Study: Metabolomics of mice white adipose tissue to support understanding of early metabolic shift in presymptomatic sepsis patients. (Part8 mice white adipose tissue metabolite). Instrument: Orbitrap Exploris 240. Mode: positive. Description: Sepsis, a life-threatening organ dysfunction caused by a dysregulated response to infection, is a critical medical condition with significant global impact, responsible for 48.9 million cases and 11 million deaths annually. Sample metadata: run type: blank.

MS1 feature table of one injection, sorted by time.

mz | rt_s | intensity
328.160 | 366 | 1.5e5
152.128 | 367 | 8.4e4
66.600 | 367 | 5.9e4
240.144 | 367 | 5.2e4
336.568 | 367 | 3.9e4
222.149 | 367 | 4.1e5
113.096 | 367 | 3.9e5
158.118 | 367 | 3.2e5
388.254 | 367 | 2.8e5
117.091 | 367 | 2.3e5
203.139 | 367 | 1.7e5
95.086 | 367 | 1.7e5
177.112 | 367 | 1.7e5
203.091 | 367 | 1.1e5
241.095 | 367 | 8.0e4
219.123 | 367 | 7.2e4
286.186 | 367 | 6.0e4
334.479 | 368 | 5.2e4
125.108 | 368 | 4.7e4
161.117 | 368 | 4.4e4
233.102 | 369 | 5.0e4
282.170 | 369 | 2.1e5
405.778 | 369 | 8.7e4
667.950 | 369 | 4.7e4
179.128 | 370 | 1.9e5
445.636 | 370 | 1.5e5
334.730 | 370 | 5.3e4
246.862 | 370 | 5.0e4
227.089 | 370 | 4.7e4
119.070 | 370 | 4.3e4
111.055 | 370 | 4.3e4
139.123 | 370 | 3.8e4
184.144 | 371 | 1.2e5
86.096 | 371 | 7.0e4
96.159 | 371 | 4.5e4
209.138 | 371 | 4.4e5
177.076 | 371 | 1.1e5
433.791 | 371 | 9.8e4
160.133 | 372 | 6.2e4
156.152 | 372 | 5.7e4
517.356 | 372 | 4.6e4
171.115 | 373 | 2.3e5
109.101 | 373 | 1.3e5
127.125 | 373 | 7.5e4
67.054 | 373 | 5.0e4
135.102 | 373 | 4.6e5
374.239 | 373 | 2.7e5
73.065 | 373 | 2.3e5
357.212 | 373 | 2.0e5
305.157 | 373 | 1.2e5
185.115 | 373 | 1.1e5
190.107 | 373 | 7.8e4
66.600 | 373 | 6.5e4
173.081 | 373 | 5.9e4
137.060 | 373 | 3.8e4
432.280 | 374 | 1.9e5
114.066 | 374 | 7.5e4
264.160 | 374 | 4.6e4
131.118 | 375 | 6.4e4
372.186 | 376 | 3.7e5
197.078 | 376 | 3.7e4
187.144 | 376 | 1.9e5
170.118 | 376 | 1.3e5
127.039 | 376 | 5.2e4
209.138 | 377 | 4.8e5
157.086 | 377 | 1.4e5
322.212 | 377 | 3.9e4
175.096 | 378 | 5.8e4
330.212 | 378 | 2.2e5
122.096 | 378 | 1.0e5
263.149 | 378 | 6.8e4
248.149 | 378 | 5.9e4
360.238 | 378 | 5.8e4
294.861 | 379 | 4.8e5
227.175 | 379 | 3.6e5
341.181 | 379 | 1.7e5
215.093 | 379 | 1.0e5
882.568 | 379 | 8.2e4
143.064 | 379 | 3.7e4
169.086 | 380 | 3.5e5
344.207 | 380 | 1.5e5
109.065 | 380 | 1.1e5
244.166 | 380 | 4.5e4
183.102 | 380 | 4.5e5
199.144 | 380 | 1.4e5
204.123 | 380 | 1.2e5
388.233 | 380 | 1.2e5
284.170 | 380 | 1.2e5
267.144 | 380 | 9.6e4
152.020 | 380 | 9.1e4
266.148 | 380 | 8.4e4
154.123 | 380 | 6.1e4
173.081 | 380 | 3.7e4
555.364 | 381 | 9.6e4
158.096 | 381 | 9.2e4
418.265 | 382 | 3.1e5
239.137 | 382 | 2.0e5
172.133 | 382 | 2.0e5
223.094 | 382 | 8.0e4
112.112 | 382 | 6.7e4
342.170 | 382 | 4.3e4
252.166 | 382 | 3.8e5
225.110 | 382 | 1.3e5
156.138 | 382 | 1.3e5
253.227 | 382 | 1.2e5
175.090 | 382 | 6.1e4
253.164 | 383 | 4.8e5
416.213 | 383 | 3.4e5
416.228 | 383 | 1.5e5
287.081 | 383 | 8.4e4
259.117 | 383 | 5.0e4
188.152 | 384 | 3.3e5
102.091 | 384 | 1.6e5
283.213 | 384 | 1.2e5
181.086 | 384 | 7.8e4
128.131 | 384 | 7.0e4
419.775 | 384 | 1.8e5
581.380 | 384 | 8.9e4
216.123 | 384 | 5.0e4
278.233 | 385 | 1.7e5
211.144 | 385 | 1.0e5
197.128 | 385 | 7.1e4
252.144 | 385 | 6.4e4
246.206 | 385 | 5.8e4
448.275 | 385 | 4.6e4
173.081 | 386 | 1.5e5
298.186 | 386 | 4.4e4
358.222 | 387 | 3.3e5
374.239 | 387 | 1.8e5
207.099 | 387 | 6.9e4
148.097 | 387 | 6.3e4
202.180 | 387 | 3.7e5
81.070 | 387 | 1.9e5
279.134 | 387 | 1.7e5
127.075 | 387 | 1.5e5
292.176 | 387 | 7.7e4
129.055 | 387 | 7.5e4
145.086 | 387 | 5.5e4
517.778 | 387 | 5.2e4
389.588 | 388 | 2.6e5
156.102 | 388 | 2.5e5
270.191 | 388 | 1.5e5
462.291 | 388 | 1.4e5
298.097 | 388 | 8.6e4
188.128 | 388 | 8.3e4
174.112 | 388 | 7.2e4
122.060 | 388 | 5.2e4
196.094 | 388 | 4.4e4
121.065 | 388 | 4.1e4
328.196 | 389 | 2.1e5
460.239 | 389 | 1.8e5
222.149 | 389 | 1.5e5
189.112 | 389 | 5.5e4
212.126 | 389 | 3.8e4
158.118 | 390 | 1.5e5
180.099 | 390 | 9.2e4
179.128 | 390 | 8.4e4
191.128 | 391 | 9.2e4
218.139 | 391 | 7.6e4
106.086 | 391 | 4.1e4
414.249 | 391 | 3.7e5
665.289 | 391 | 3.1e5
297.191 | 392 | 1.8e5
160.133 | 392 | 1.3e5
182.115 | 392 | 6.9e4
357.214 | 392 | 6.5e4
114.128 | 392 | 6.4e4
418.265 | 393 | 2.1e5
282.191 | 393 | 8.7e4
190.159 | 393 | 4.5e4
257.100 | 393 | 4.4e4
191.154 | 393 | 4.1e4
372.202 | 393 | 4.0e5
253.164 | 393 | 2.7e5
195.088 | 393 | 2.5e5
248.222 | 393 | 1.1e5
213.073 | 393 | 1.0e5
197.081 | 393 | 8.8e4
173.079 | 393 | 5.1e4
141.000 | 393 | 4.9e4
168.138 | 393 | 4.8e4
504.265 | 394 | 1.7e5
349.217 | 394 | 1.1e5
342.212 | 394 | 6.2e4
223.154 | 395 | 2.6e5
415.254 | 395 | 1.4e5
386.135 | 396 | 2.5e5
432.783 | 396 | 7.9e4
372.223 | 396 | 2.4e5
314.217 | 396 | 2.1e5
177.091 | 396 | 1.0e5
312.166 | 396 | 8.4e4
230.175 | 396 | 7.8e4
782.329 | 396 | 6.0e4
155.118 | 396 | 4.7e4
185.081 | 396 | 4.5e4
772.547 | 396 | 4.3e4
225.160 | 397 | 2.6e5
497.480 | 397 | 2.0e5
245.137 | 397 | 4.6e4
